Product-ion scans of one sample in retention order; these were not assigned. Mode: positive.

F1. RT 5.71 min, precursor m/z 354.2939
#Peak m/z	intensity (%)
172.0759	100.0
159.0704	69.4
187.0925	42.8
324.3212	35.7
352.2577	35.7
214.1241	34.7
160.0772	27.5
228.1407	26.5
158.0632	24.5
173.0811	24.5
198.0952	24.5
313.1921	24.5
212.1050	22.4
186.1000	20.4

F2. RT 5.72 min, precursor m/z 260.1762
#Peak m/z	intensity (%)
175.0629	100.0
146.0597	32.2
189.0768	24.6
188.0729	24.0
258.1587	24.0
177.0821	22.2
200.0737	19.9
91.0553	19.3
174.0586	17.5
244.1729	17.0
147.0641	14.6
176.0658	14.6
130.0661	14.0
246.1789	14.0

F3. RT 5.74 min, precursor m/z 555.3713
#Peak m/z	intensity (%)
357.1896	100.0
409.2950	66.5
211.1345	47.7
239.1621	28.1
385.2171	24.0
410.2978	19.9
358.1994	18.0
240.1717	11.3
386.2249	8.9
359.1829	6.1
451.3013	6.1
263.0492	5.8
187.0576	5.5
411.2962	5.5

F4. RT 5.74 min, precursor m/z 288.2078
#Peak m/z	intensity (%)
286.1816	100.0
186.0573	74.9
175.0626	65.8
188.0666	23.7
176.0691	21.2
189.0751	13.8
147.0653	13.3
187.0593	11.8
202.0825	11.5
130.0683	10.7
201.0807	10.0
146.0635	9.7
162.0626	9.2
198.0949	7.3

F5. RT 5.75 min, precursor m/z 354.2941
#Peak m/z	intensity (%)
172.0797	100.0
352.2633	38.1
159.0728	27.2
173.0806	20.8
296.8185	13.3
241.1442	9.5
258.1720	9.2
198.0859	8.2
226.0848	7.8
252.1447	7.5
284.1847	7.1

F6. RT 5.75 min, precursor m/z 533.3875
#Peak m/z	intensity (%)
163.1512	100.0
153.1299	95.2
181.1616	86.3
171.1407	57.1
199.1697	38.4
135.1181	34.6
164.1559	16.1
97.1041	14.7
125.1208	13.7
154.1315	13.1
200.1726	12.3
95.0891	10.5
83.0499	10.0
83.0856	9.7

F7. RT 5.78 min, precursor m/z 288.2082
#Peak m/z	intensity (%)
186.0566	100.0
286.1823	88.7
175.0648	69.2
188.0691	47.2
147.0699	19.3
146.0689	17.3
187.0598	17.1
200.0775	14.6
176.0682	13.1
130.0682	12.6
161.0497	12.0
202.0887	12.0
189.0830	10.2
119.0776	9.8

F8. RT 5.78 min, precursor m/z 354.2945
#Peak m/z	intensity (%)
172.0772	100.0
159.0703	52.7
173.0878	47.9
352.2683	39.4
186.0973	32.1
249.1774	20.6
160.0885	17.6
284.2057	17.0
198.0908	16.4
254.1116	16.4
265.1308	13.9
256.1682	13.3
212.1136	12.1
242.1544	11.5

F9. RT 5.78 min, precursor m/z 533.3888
#Peak m/z	intensity (%)
153.1293	100.0
181.1602	82.7
163.1504	57.4
199.1695	39.7
135.1168	38.9
171.1395	38.8
200.1737	12.2
83.0890	9.3
182.1678	8.7
111.1216	8.0
97.0686	7.9
95.0863	7.6
143.1026	7.0
164.1562	6.5

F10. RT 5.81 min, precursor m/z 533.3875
#Peak m/z	intensity (%)
181.1606	100.0
163.1502	74.6
153.1293	55.1
199.1725	53.2
171.1406	35.7
135.1180	25.6
200.1743	14.0
182.1647	13.4
95.0865	11.1
83.0893	9.5
154.1318	7.8
107.0893	7.1
109.1018	5.7
121.1035	5.3

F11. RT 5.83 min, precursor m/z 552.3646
#Peak m/z	intensity (%)
409.2910	100.0
357.1893	91.6
211.1352	63.1
385.2205	26.0
187.0576	24.4
199.1691	21.9
169.0532	20.9
239.1677	16.8
171.1362	14.1
383.2303	11.4
173.0175	10.8
286.1871	10.8
71.0512	10.0
163.1519	10.0

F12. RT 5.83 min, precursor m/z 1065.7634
#Peak m/z	intensity (%)
171.1395	100.0
199.1709	98.3
181.1615	54.8
153.1285	46.9
189.1475	35.4
387.3138	34.3
217.1792	31.5
163.1524	30.3
293.1251	25.1
275.1169	22.8
369.2954	19.1
129.0569	15.5
239.0953	13.4
200.1755	12.5

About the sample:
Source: Pseudomonas aeruginosa
Acquired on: microTOF LC
Study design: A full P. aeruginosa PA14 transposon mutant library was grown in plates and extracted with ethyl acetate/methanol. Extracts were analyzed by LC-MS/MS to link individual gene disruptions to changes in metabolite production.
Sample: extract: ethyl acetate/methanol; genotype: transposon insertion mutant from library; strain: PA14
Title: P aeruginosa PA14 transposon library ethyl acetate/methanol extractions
